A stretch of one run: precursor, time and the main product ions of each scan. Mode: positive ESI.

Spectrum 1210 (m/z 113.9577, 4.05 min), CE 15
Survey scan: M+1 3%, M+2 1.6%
61.679  79 | 64.447  64 | 102.719  100

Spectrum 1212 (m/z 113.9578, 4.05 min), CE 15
58.087  100 | 70.005  79 | 81.980  79 | 113.956  62

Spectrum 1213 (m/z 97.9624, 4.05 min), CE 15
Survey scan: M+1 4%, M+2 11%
76.686  100

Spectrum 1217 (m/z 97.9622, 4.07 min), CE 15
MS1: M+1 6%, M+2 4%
50.822  88 | 65.585  100 | 90.035  45

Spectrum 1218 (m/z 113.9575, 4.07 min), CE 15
96.403  100

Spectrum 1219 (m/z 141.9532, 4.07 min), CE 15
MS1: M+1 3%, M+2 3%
84.952  100 | 92.253  46 | 98.954  77

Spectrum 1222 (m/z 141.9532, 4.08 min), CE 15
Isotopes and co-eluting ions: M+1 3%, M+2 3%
83.164  54 | 129.868  100

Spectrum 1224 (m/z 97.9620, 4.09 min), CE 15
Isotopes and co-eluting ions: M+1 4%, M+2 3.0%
70.310  40 | 72.611  63 | 79.972  42 | 85.064  100

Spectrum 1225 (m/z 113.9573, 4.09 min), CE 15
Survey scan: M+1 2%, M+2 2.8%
63.263  100 | 73.943  80 | 88.678  70

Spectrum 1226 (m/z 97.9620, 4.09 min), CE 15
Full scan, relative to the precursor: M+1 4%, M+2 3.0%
90.867  100

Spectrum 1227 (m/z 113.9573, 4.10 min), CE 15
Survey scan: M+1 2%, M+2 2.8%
59.188  100

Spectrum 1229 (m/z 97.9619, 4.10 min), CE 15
53.017  27 | 57.240  20 | 61.353  38 | 68.712  35 | 70.745  35 | 73.077  16 | 82.826  100 | 84.227  20

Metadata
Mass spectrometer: Waters SYNAPT G2-S
